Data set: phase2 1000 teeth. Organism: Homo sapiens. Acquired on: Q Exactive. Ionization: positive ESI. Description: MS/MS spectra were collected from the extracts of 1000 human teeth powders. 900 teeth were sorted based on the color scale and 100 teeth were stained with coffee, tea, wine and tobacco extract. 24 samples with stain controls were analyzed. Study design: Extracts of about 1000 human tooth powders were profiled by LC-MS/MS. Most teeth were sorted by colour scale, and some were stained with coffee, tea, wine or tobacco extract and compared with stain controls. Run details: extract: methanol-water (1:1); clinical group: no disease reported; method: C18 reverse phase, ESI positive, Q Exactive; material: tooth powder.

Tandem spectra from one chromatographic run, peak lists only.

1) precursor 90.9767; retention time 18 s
90.977 100
79.018 27
75.005 6

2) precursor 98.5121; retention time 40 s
96.009 8
90.948 12
87.004 100
81.034 4
77.999 9

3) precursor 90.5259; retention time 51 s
88.023 45
79.018 100

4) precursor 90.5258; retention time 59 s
88.023 47
79.018 100

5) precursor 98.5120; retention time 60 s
96.009 8
90.948 10
87.004 100
77.999 9

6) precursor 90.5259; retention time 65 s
88.023 42
79.018 100

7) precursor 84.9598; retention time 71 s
85.076 11
85.065 5
85.048 9
85.040 18
85.029 12
84.960 100

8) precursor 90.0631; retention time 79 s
90.063 16
88.023 38
79.018 100

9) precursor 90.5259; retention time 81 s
88.023 48
79.018 100

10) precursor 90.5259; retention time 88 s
88.023 44
79.018 100

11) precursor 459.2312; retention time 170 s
459.227 87
399.249 19
354.189 8
339.189 100
329.207 4
317.207 8
255.171 6
247.202 4
212.164 5
185.165 5
116.071 5
113.060 25
102.055 5

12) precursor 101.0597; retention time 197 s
101.060 100
83.049 10

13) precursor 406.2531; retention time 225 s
169.142 6
168.138 5
116.079 9
116.067 14
115.075 22
115.065 36
114.063 69
113.060 100

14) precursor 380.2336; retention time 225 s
225.139 41
224.136 38
223.133 22
181.112 70
180.110 100
179.107 86
137.087 18
136.084 47
135.080 58
107.049 5

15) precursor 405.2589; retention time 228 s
223.133 100
135.080 91
115.075 25
107.049 6

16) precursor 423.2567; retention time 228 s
268.162 8
267.159 4
224.136 51
223.133 42
180.110 86
179.107 100
136.084 39
135.080 64
107.049 5

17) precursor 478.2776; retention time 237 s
255.170 21
129.055 42
87.044 100

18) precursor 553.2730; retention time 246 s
553.273 75
495.231 7
467.237 5
407.215 100
363.226 4
321.178 37
319.199 7
277.152 4
255.170 5
212.164 4
113.060 15

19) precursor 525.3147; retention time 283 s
395.233 6
326.194 8
325.191 9
230.126 8
226.141 35
225.139 74
224.136 100
223.133 71
190.094 6
180.110 10
179.107 9
162.099 9
161.096 9
146.089 6
145.086 9
137.087 20
136.084 65
135.080 80
115.064 9
114.063 22
113.060 57
101.060 7

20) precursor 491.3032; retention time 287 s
116.067 8
115.064 26
114.063 57
113.060 100

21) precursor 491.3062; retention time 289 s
405.200 4
116.079 26
115.075 77
114.063 37
113.060 100

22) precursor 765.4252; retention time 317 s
765.426 100
679.389 18
593.352 5
425.226 3
407.215 62
385.233 3
381.199 20
363.225 4
339.189 5
337.209 15
321.178 48
319.199 6
277.152 4
255.170 5
251.173 18
212.164 6
113.060 25
88.039 5

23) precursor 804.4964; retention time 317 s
385.233 11
317.207 5
255.170 13
113.060 100
107.070 5

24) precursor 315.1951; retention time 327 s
315.193 56
297.185 6
280.236 7
273.148 62
255.138 16
231.102 12
213.092 9
185.165 20
179.070 6
166.099 6
165.091 35
151.112 11
149.096 7
148.088 6
147.081 19
137.096 11
131.070 6
123.044 32
119.086 12
113.060 100
109.065 7
87.044 5

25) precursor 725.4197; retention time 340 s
293.165 5
292.162 6
291.159 4
162.100 5
161.096 7
147.091 4
146.089 11
145.086 22
115.065 12
114.063 37
113.060 100
101.060 8

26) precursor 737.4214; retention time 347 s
115.075 6
115.065 11
114.063 36
113.060 100

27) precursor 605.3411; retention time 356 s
292.162 5
115.075 7
115.065 16
114.063 45
113.060 100

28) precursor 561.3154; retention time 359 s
116.067 4
115.065 19
114.063 49
113.060 100

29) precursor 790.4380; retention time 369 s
291.159 6
161.096 4
145.086 23
113.060 100
101.060 21

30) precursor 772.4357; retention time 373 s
772.436 100
686.397 9
407.216 62
321.179 45
319.198 7
277.152 3
255.172 7
223.133 6
212.164 7
205.123 3
161.096 3
145.086 3
135.080 6
113.060 74
88.076 3
88.039 4

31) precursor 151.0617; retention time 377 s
151.063 100
134.060 30
106.065 3

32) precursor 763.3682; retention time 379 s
763.364 100
409.256 32
395.240 3
377.229 5
365.267 2
113.060 11

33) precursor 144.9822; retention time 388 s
144.982 8
121.966 100
103.956 14
100.112 16

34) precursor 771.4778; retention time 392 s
771.477 100
685.440 9
493.252 9
407.216 25
381.199 3
321.178 10
251.174 3
113.060 69

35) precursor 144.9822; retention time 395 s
144.982 7
121.966 100
103.956 13
100.112 16

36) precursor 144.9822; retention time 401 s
144.982 8
121.966 100
103.956 14
100.112 14

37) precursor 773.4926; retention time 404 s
773.493 100
687.456 9
493.252 5
407.216 20
381.201 3
321.179 11
251.173 3
184.073 4
113.060 64

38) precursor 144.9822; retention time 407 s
144.982 8
121.966 100
103.956 13
100.112 11

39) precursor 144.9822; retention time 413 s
144.982 8
121.966 100
103.956 13
100.112 16

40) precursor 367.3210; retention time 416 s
367.324 61
349.311 64
321.316 67
289.289 38
157.086 100
153.091 48
139.076 21
135.117 23
121.101 36
111.117 22
111.081 35
109.101 51
107.086 74
99.081 21
97.101 31
97.065 31
95.086 79
95.049 23
93.070 21
85.101 54
83.086 31
81.070 41

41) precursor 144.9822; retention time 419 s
144.982 8
121.966 100
103.956 14
100.112 18

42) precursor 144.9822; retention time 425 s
144.982 8
121.966 100
103.956 14
100.112 16

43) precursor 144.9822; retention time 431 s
144.982 8
121.966 100
103.956 14
100.112 13

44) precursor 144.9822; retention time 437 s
144.982 8
121.966 100
103.956 14
100.112 14

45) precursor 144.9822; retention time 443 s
144.982 9
121.966 100
103.956 14
100.112 16

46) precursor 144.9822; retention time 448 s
144.982 8
121.966 100
103.956 13
100.112 16

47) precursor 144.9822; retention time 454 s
144.982 9
121.966 100
103.956 12
100.112 12

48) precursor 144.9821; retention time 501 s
144.982 7
121.966 100
103.956 13
100.112 11

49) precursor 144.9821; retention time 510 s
144.982 9
121.966 100
103.956 13
100.112 12

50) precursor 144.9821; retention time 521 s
144.983 9
121.966 100
103.956 13
100.112 13

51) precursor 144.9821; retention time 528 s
144.983 8
121.966 100
103.956 12
100.112 12

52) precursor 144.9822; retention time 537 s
144.982 8
121.966 100
103.956 15
100.112 10

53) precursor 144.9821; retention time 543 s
144.982 8
121.966 100
103.956 12
100.112 10

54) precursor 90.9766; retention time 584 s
90.977 30
89.002 49
88.004 100
84.946 6
77.969 4

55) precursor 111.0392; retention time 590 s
97.010 44
88.004 100
87.004 30
79.018 7

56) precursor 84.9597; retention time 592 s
84.960 100
81.994 1

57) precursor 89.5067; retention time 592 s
87.004 100
77.999 9

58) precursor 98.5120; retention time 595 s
96.009 8
90.948 17
87.004 100
77.999 7

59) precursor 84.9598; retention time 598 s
85.076 9
85.048 5
85.040 11
85.029 2
84.960 100
